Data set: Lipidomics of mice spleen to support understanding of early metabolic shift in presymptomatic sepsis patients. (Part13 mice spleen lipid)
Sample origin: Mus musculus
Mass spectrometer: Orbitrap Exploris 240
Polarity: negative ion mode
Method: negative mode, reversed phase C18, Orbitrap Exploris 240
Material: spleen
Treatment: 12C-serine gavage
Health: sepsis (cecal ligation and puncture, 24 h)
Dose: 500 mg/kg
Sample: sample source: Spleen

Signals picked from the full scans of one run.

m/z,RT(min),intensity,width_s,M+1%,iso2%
604.150,2.18,4.9e5,5,29,-
672.137,2.18,3.9e5,5,32,-
291.200,2.18,3.4e5,4,17,-
502.859,2.18,2.5e5,16,-,-
248.900,2.18,2.2e5,7,-,-
309.174,2.18,2.2e5,5,-,-
320.886,2.18,1.8e5,22,-,-
740.124,2.18,1.7e5,5,37,-
310.870,2.18,1.5e5,9,-,-
1358.055,2.18,1.4e5,3,85,33
802.094,2.18,1.4e5,5,-,-
375.275,2.18,1.4e5,4,-,-
508.876,2.19,1.4e5,12,-,-
464.163,2.22,7.7e5,8,27,-
803.397,2.22,3.3e5,6,53,70
801.399,2.22,3.0e5,6,70,-
465.207,2.23,4.9e5,3,28,-
458.127,2.23,4.3e5,5,27,-
439.096,2.23,2.3e5,3,-,-
452.139,2.23,2.2e5,5,31,-
477.141,2.23,2.0e5,5,16,39
437.100,2.23,2.0e5,3,-,-
437.212,2.23,2.0e5,3,-,-
703.472,2.23,1.9e5,3,-,-
859.345,2.23,1.8e5,3,56,42
373.045,2.23,1.6e5,8,-,-
433.190,2.23,1.6e5,3,-,-
441.094,2.23,1.6e5,3,-,-
449.043,2.23,1.3e5,4,-,-
299.026,2.24,9.9e5,4,-,-
494.105,2.24,5.7e5,5,29,14
584.078,2.24,4.1e5,3,46,28
508.122,2.24,3.1e5,8,-,-
203.087,2.24,2.4e5,8,-,-
300.026,2.24,2.3e5,4,-,-
509.119,2.24,2.2e5,8,-,-
301.023,2.24,1.4e5,4,-,-
635.075,2.25,1.1e6,4,58,23
464.074,2.25,4.5e5,4,27,95
474.103,2.25,3.8e5,3,26,40
666.005,2.25,3.4e5,4,56,40
717.104,2.25,2.5e5,4,58,53
432.161,2.25,2.1e5,3,31,-
561.055,2.25,1.9e5,3,-,-
494.160,2.25,1.6e5,4,33,-
517.241,2.25,1.5e5,5,-,-
513.117,2.25,1.5e5,5,-,-
484.132,2.25,1.5e5,3,-,-
468.068,2.25,1.4e5,4,-,-
515.189,2.25,1.4e5,4,51,-
655.976,2.26,5.8e5,4,46,55
637.049,2.26,5.6e5,3,44,38
239.949,2.26,1.5e5,8,-,-
591.118,2.26,1.5e5,3,35,48
680.057,2.26,1.4e5,6,-,-
431.032,2.26,1.3e5,9,-,-
447.064,2.27,9.7e5,5,38,20
785.092,2.27,7.1e5,3,64,-
707.076,2.27,3.3e5,3,66,83
734.095,2.27,3.1e5,3,67,45
645.947,2.27,2.2e5,4,37,84
217.866,2.27,1.5e5,7,-,-
651.105,2.28,7.8e5,5,53,22
805.993,2.28,4.6e5,4,66,81
816.021,2.28,2.5e5,4,66,57
229.874,2.28,1.6e5,6,-,-
683.058,2.28,1.3e5,3,-,-
653.080,2.29,7.0e5,3,54,38
219.845,2.29,6.3e5,6,-,-
672.005,2.29,6.0e5,3,57,67
787.066,2.29,4.0e5,4,69,60
682.035,2.29,3.3e5,3,35,28
215.868,2.29,2.7e5,7,-,-
299.002,2.29,2.3e5,7,-,-
257.819,2.29,1.4e5,5,-,-
229.920,2.29,1.3e5,7,-,-
795.964,2.29,1.3e5,4,51,95
221.842,2.30,3.8e5,6,-,-
205.840,2.30,2.7e5,6,-,-
341.049,2.30,2.5e5,6,12,-
663.973,2.30,2.1e5,3,52,-
661.979,2.30,2.0e5,3,-,-
255.822,2.30,1.4e5,6,-,-
232.764,2.31,1.5e5,5,-,-
625.953,2.34,2.2e5,3,-,-
310.931,2.34,1.9e5,18,-,-
608.987,2.35,1.0e6,3,28,51
464.314,2.35,7.9e5,4,-,-
1013.129,2.35,6.6e5,3,90,40
645.072,2.35,4.9e5,3,30,-
1012.126,2.35,3.9e5,4,-,-
621.091,2.35,3.5e5,4,-,-
593.096,2.35,3.2e5,3,-,-
621.957,2.35,2.9e5,3,-,-
663.996,2.35,2.2e5,6,-,-
606.008,2.35,1.5e5,2,-,-
549.090,2.36,1.0e6,4,45,68
594.014,2.36,8.8e5,5,54,-
583.986,2.36,7.3e5,5,32,-
645.992,2.36,6.6e5,5,62,56
